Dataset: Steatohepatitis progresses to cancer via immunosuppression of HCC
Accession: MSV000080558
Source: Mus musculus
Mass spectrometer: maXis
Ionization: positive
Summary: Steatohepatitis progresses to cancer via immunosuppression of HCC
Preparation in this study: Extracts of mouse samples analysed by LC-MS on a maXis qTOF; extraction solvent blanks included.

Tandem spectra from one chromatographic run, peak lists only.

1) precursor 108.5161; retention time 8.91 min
strong (>30%): 87.005
medium (5-30%): 77.998 86.005 95.009 96.008

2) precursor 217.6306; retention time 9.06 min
strong (>30%): 131.000 149.010 197.118 206.123
medium (5-30%): 81.069 107.082 109.099 123.115 167.023 216.129

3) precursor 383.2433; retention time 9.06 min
strong (>30%): 81.069 95.084 253.127 263.234 335.161 337.271
medium (5-30%): 109.099 121.099 264.243 336.172

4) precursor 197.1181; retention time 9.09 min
strong (>30%): 130.999 149.012 167.021 197.119
medium (5-30%): 81.072 93.069 95.084 109.100 133.099 147.117

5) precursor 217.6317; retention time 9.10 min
strong (>30%): 131.000 149.009 197.118 206.122
medium (5-30%): 81.069 91.057 95.085 112.991 133.097 167.019

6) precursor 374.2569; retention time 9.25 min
strong (>30%): 263.234 337.206 374.255
medium (5-30%): 81.071 245.227 246.232 264.242 319.190 337.278 338.273

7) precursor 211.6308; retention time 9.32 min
strong (>30%): 200.124
medium (5-30%): 81.070 121.098 128.060 130.999 149.010 150.065 167.021 185.034 191.121

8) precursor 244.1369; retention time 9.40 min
strong (>30%): 130.999 149.015 212.134 239.238
medium (5-30%): 116.986 131.087 151.149 203.124 206.133 214.839

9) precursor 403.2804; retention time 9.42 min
strong (>30%): 403.281
medium (5-30%): 131.000 236.020 236.144 350.256 401.284 401.338
weak (<5%): 130.047 296.024 321.796

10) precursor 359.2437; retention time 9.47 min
strong (>30%): 240.129 359.241
medium (5-30%): 123.110 190.992 208.992 239.124 241.121 243.016 243.152 347.182

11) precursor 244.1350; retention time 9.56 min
strong (>30%): 130.999 149.009 203.132 212.133
medium (5-30%): 85.102 95.087 109.105 124.082 194.121 239.237

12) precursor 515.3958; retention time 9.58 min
strong (>30%): 350.256 350.758
medium (5-30%): 131.000 231.143 295.193 313.203 331.212 351.262 387.240 515.397

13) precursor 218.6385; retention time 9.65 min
strong (>30%): 130.999 149.011 207.131
medium (5-30%): 93.068 98.979 107.083 167.018 196.178 216.139 217.103

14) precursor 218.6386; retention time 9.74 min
strong (>30%): 131.001 149.009 207.130 217.103
medium (5-30%): 83.079 93.065 123.119 135.115 167.021 216.140

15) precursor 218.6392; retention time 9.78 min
strong (>30%): 130.999 149.011 207.129
medium (5-30%): 112.992 121.100 155.064 198.130 207.837 216.142 217.110

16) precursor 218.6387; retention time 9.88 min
strong (>30%): 149.008 207.130
medium (5-30%): 130.999 167.019 198.125 216.137 217.100
weak (<5%): 95.083 121.101 135.122

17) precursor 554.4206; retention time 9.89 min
strong (>30%): 376.272 376.774
medium (5-30%): 131.000 207.134 244.149 321.207 339.218 377.276 554.417
weak (<5%): 357.226

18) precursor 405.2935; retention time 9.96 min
strong (>30%): 171.135 405.293
medium (5-30%): 172.139 187.156 308.334 364.234 386.749 396.244 402.793 403.320

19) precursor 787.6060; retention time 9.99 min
strong (>30%): 184.071
medium (5-30%): 185.075 783.574 784.577 787.608
weak (<5%): 124.998 186.077 785.577

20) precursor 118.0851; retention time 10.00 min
strong (>30%): 118.086
medium (5-30%): 117.959
weak (<5%): 116.967 117.068 117.942 117.997

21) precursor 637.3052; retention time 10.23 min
strong (>30%): 581.243 637.307
medium (5-30%): 337.022 393.085 525.180 582.242
weak (<5%): 147.115 163.014 394.083 526.181

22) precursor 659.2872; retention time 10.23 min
strong (>30%): 659.289
medium (5-30%): 299.252 657.538
weak (<5%): 124.014 305.915 349.276 391.156 655.539 656.535 657.473

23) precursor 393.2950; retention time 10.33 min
strong (>30%): 393.295
medium (5-30%): 175.981 275.119 284.119 306.135 332.176 349.185 351.263 363.229 372.207

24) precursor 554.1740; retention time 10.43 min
strong (>30%): 223.061 225.042 299.059 355.071 356.067 371.098 372.100 373.098
medium (5-30%): 285.010 297.077

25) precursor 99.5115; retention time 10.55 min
strong (>30%): 88.001 96.010 97.011

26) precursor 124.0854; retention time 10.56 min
strong (>30%): 124.086
weak (<5%): 106.030

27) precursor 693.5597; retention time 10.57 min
strong (>30%): 693.564
medium (5-30%): 353.264 551.502 691.451 691.580
weak (<5%): 109.098 184.065 410.760 690.518 691.499

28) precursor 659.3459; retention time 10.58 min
strong (>30%): 204.083 657.546 659.347
medium (5-30%): 126.053 186.075 279.002 366.135 655.530 656.538 657.467

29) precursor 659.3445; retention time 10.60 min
strong (>30%): 656.527 657.539
medium (5-30%): 138.055 204.085 299.251 366.138 367.137 655.528 657.476 659.346

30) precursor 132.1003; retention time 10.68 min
strong (>30%): 86.096 132.099
medium (5-30%): 85.871
weak (<5%): 115.962
